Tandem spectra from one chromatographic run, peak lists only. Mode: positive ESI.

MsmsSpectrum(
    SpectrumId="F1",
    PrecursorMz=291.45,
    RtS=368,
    mass=np.array([50.59,103.74,112.96,120.44,124.91,138.43,139.94,144.40,149.44,154.32,155.93,157.43,163.42,172.00,180.56,180.84,183.95,185.96,186.46,194.91,198.83,199.26,207.41,210.83,210.86,232.87,240.85,257.87]),
    RelativeIntensity=np.array([47.4,47.4,37.1,46.6,67.2,44.0,44.8,38.8,49.1,38.8,44.0,50.9,43.1,38.8,37.9,60.4,100.0,40.5,48.3,37.9,55.2,37.9,39.6,39.6,42.2,40.5,38.8,38.8])
)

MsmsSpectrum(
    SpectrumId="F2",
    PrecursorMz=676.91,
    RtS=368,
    mass=np.array([178.01,183.95,199.02,250.84,317.74,320.29,332.31,333.80,339.07,347.97,352.07,365.96,376.90,377.95,378.08,389.00,393.11,435.71,464.96,485.98,502.05,508.02,540.61,550.85,552.36,661.94,672.91,676.92]),
    RelativeIntensity=np.array([26.2,41.1,24.4,22.6,24.4,25.0,23.8,25.0,22.0,35.1,26.2,24.4,23.8,25.6,41.1,25.0,27.4,23.8,25.6,23.8,26.2,23.8,28.6,24.4,31.0,25.0,22.6,100.0])
)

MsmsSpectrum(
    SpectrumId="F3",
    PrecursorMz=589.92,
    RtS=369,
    mass=np.array([58.56,77.72,99.59,104.04,123.03,146.88,183.95,201.02,203.19,209.02,239.94,293.97,294.91,300.92,305.96,331.95,371.14,385.01,399.59,406.98,463.31,476.07,484.46,520.31,530.89,531.89,532.90,534.45]),
    RelativeIntensity=np.array([21.4,28.9,21.9,34.8,24.4,100.0,22.9,26.4,22.4,25.9,27.4,25.9,24.4,21.9,23.4,23.9,25.9,42.3,29.9,45.3,28.4,29.3,23.4,21.9,62.7,23.9,33.3,22.4])
)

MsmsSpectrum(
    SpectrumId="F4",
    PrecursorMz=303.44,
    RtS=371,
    mass=np.array([59.67,107.01,127.94,129.44,129.89,138.00,138.44,140.89,148.44,149.49,151.01,157.43,162.84,166.43,178.99,188.88,190.83,191.81,212.09,213.78,237.72,240.04,249.77,250.93,253.10,264.93,281.87,285.72]),
    RelativeIntensity=np.array([51.5,46.5,47.5,98.0,47.5,51.5,49.5,48.5,64.6,50.5,53.6,100.0,60.6,97.0,51.5,47.5,53.6,46.5,87.9,51.5,46.5,46.5,56.5,54.5,60.6,95.9,54.5,47.5])
)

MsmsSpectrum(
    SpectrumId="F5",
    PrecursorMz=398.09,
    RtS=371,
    mass=np.array([101.99,106.98,109.02,148.92,153.02,159.97,163.97,177.04,184.04,189.85,210.82,265.02,266.99,288.30,292.19,306.78,312.67,324.11,330.19,330.93,336.10,338.11,354.68,358.63,362.65,380.10,396.08,398.10]),
    RelativeIntensity=np.array([22.9,25.7,25.7,32.8,26.2,27.3,27.9,26.8,24.0,27.9,24.6,23.5,27.3,31.7,25.1,23.5,29.0,25.1,24.6,24.0,83.1,100.0,28.4,22.9,22.9,45.9,42.1,82.5])
)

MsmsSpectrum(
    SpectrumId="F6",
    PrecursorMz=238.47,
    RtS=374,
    mass=np.array([45.32,106.98,109.03,110.73,118.84,134.85,136.84,140.83,148.91,154.90,156.31,160.94,162.98,165.82,165.94,167.58,169.89,178.98,184.85,187.90,190.83,191.21,194.82,196.89,222.84,223.28]),
    RelativeIntensity=np.array([30.5,52.6,65.3,20.0,58.9,37.9,100.0,28.4,45.3,35.8,12.6,64.2,57.9,54.7,46.3,24.2,46.3,11.6,41.1,21.1,34.7,10.5,61.0,22.1,18.9,14.7])
)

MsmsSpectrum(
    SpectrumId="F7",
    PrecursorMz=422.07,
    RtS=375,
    mass=np.array([52.28,149.43,152.93,160.99,163.92,186.70,192.84,193.04,216.84,224.01,226.92,237.80,268.95,271.93,275.47,295.00,308.91,320.91,320.94,330.98,350.95,352.82,357.11,360.92,361.92,419.10,420.05,422.07]),
    RelativeIntensity=np.array([31.1,31.1,47.9,37.8,32.8,31.1,37.0,34.4,47.1,42.8,31.1,32.8,39.5,39.5,38.6,31.9,31.9,33.6,40.3,31.1,32.8,31.1,47.9,32.8,42.0,33.6,100.0,73.1])
)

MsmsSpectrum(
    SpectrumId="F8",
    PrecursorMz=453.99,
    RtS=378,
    mass=np.array([106.94,109.03,115.99,116.47,138.04,190.13,225.35,226.91,243.47,255.45,266.10,280.11,281.11,282.12,298.11,298.15,313.06,321.99,351.90,378.02,387.99,398.06,404.89,407.62,423.72,426.56,438.92,439.10]),
    RelativeIntensity=np.array([28.4,22.9,24.6,29.5,30.6,35.0,35.0,28.4,27.9,23.5,30.6,100.0,37.7,26.2,26.2,29.5,86.9,24.6,27.9,28.4,33.3,25.1,24.6,25.1,30.1,30.1,23.5,25.1])
)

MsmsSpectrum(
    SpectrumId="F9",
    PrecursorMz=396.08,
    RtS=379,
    mass=np.array([97.18,97.71,108.07,112.44,145.26,147.43,154.91,167.38,178.92,194.83,198.97,208.37,210.84,212.08,219.47,248.77,259.02,270.90,270.94,292.44,296.09,320.80,337.64,338.11,339.02,352.08,396.08,396.16]),
    RelativeIntensity=np.array([5.8,6.4,6.4,7.1,8.0,8.1,5.8,8.4,6.5,5.5,5.7,7.8,6.3,5.8,9.1,5.5,7.7,8.4,5.5,7.4,9.5,6.5,6.8,13.2,5.5,7.1,100.0,6.5])
)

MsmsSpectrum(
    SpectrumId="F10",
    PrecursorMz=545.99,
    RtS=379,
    mass=np.array([75.07,99.53,104.04,104.71,105.04,115.88,125.01,138.32,146.88,160.05,182.81,183.52,183.95,184.95,207.86,216.94,282.09,284.12,291.97,320.99,339.06,339.09,340.07,353.89,375.66,484.93,485.93,544.44]),
    RelativeIntensity=np.array([6.3,6.7,6.0,5.8,5.7,5.9,6.0,6.5,8.1,7.8,8.1,6.4,100.0,11.8,7.4,6.8,6.0,6.2,6.8,5.8,12.0,6.7,5.8,6.7,5.8,9.4,6.9,7.4])
)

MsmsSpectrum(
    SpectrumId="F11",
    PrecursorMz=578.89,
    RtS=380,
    mass=np.array([104.04,105.00,121.88,154.90,163.90,183.94,185.43,230.84,247.41,276.77,284.20,286.12,294.01,304.43,308.99,327.99,352.64,353.02,364.68,404.40,418.93,467.63,475.88,477.91,518.85,574.95,575.98,577.01]),
    RelativeIntensity=np.array([48.8,23.4,22.4,33.2,22.9,26.3,31.2,26.3,25.4,22.9,24.9,25.4,25.9,27.8,21.9,23.9,21.9,100.0,21.9,23.4,22.9,29.8,22.4,25.4,21.9,23.9,23.9,30.7])
)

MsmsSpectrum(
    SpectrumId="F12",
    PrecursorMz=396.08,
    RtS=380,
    mass=np.array([125.94,129.44,130.81,138.44,154.84,165.13,193.53,198.92,226.87,230.85,238.52,240.98,257.91,258.98,277.04,283.94,296.10,313.76,322.91,328.71,336.11,343.00,346.64,351.47,353.08,360.79,396.08,396.16]),
    RelativeIntensity=np.array([5.9,7.4,7.7,7.9,6.0,5.8,6.5,5.3,7.3,5.5,6.8,6.3,6.0,5.8,5.9,6.3,16.9,5.3,5.5,7.4,6.4,6.0,7.2,8.1,6.4,5.8,100.0,5.3])
)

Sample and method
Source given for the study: Bryozoans and Tunicates
Instrument: maXis
Study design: Benthic interaction samples (mostly bryozoans and tunicates) were collected from ARMS plates in Moorea.
Preparation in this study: Extracted with ethyl acetate and methanol; UPLC-MS/MS on a Bruker maXis qTOF.
Sample: method: UPLC-MS/MS qTOF maXis; extract: ethyl acetate and methanol; setting: ARMS plates, Moorea, Pacific Ocean
Dataset: Moorea Interactions 2014 UPLC-MS/MS qTOF Maxis
MassIVE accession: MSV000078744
